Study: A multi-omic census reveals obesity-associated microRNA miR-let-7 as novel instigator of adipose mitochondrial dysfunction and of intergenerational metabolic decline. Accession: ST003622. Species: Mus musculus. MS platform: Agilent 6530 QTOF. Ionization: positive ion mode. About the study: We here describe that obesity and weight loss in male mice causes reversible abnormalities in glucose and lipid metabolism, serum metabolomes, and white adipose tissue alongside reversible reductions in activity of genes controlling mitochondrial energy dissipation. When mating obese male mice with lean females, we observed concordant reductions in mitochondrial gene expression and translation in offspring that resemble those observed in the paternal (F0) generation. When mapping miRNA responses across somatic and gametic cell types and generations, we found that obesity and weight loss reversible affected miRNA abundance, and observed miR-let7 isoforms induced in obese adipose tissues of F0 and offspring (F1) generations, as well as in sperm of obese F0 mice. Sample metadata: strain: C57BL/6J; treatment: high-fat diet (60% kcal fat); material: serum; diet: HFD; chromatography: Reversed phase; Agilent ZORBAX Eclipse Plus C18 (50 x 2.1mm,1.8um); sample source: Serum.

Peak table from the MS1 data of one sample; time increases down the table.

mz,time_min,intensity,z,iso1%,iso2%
417.302,7.57,1.3e3,-,-,-
428.301,7.57,1.3e3,-,-,-
121.170,7.57,1.0e3,-,-,-
216.923,7.57,8.3e2,-,-,-
422.326,7.58,1.8e3,-,-,-
128.151,7.58,9.2e2,-,-,-
383.206,7.58,8.1e2,-,-,-
685.436,7.58,6.9e2,-,-,-
443.305,7.59,1.9e3,-,-,-
551.357,7.59,1.7e3,1,40,-
122.092,7.59,1.5e3,-,-,-
567.323,7.59,8.5e2,-,-,-
257.299,7.59,8.3e2,-,-,-
352.340,7.59,7.6e2,-,-,-
502.375,7.59,3.8e3,1,37,-
370.296,7.59,2.7e3,1,40,-
507.330,7.59,2.5e3,1,34,-
340.359,7.59,1.8e3,-,-,-
414.321,7.60,4.1e3,1,35,7
375.251,7.60,3.8e3,-,-,-
435.253,7.60,1.0e3,-,-,-
463.304,7.61,4.1e3,-,-,-
145.078,7.61,1.2e3,-,-,-
479.283,7.61,9.5e2,-,-,-
167.035,7.61,6.9e2,-,-,-
383.201,7.61,1.0e3,-,-,-
479.278,7.61,8.5e2,-,-,-
263.075,7.61,8.1e2,-,-,-
323.123,7.62,1.1e3,-,-,-
591.424,7.62,9.3e2,-,-,-
455.305,7.63,1.1e3,-,-,-
426.308,7.63,9.3e2,-,-,-
184.984,7.63,9.9e2,-,-,-
342.373,7.64,1.4e3,-,-,-
379.262,7.64,6.7e2,-,-,-
664.454,7.64,6.7e2,-,-,-
294.180,7.65,1.0e3,-,-,-
329.195,7.65,7.7e2,-,-,-
923.014,7.66,1.3e3,-,-,-
339.272,7.66,9.8e2,-,-,-
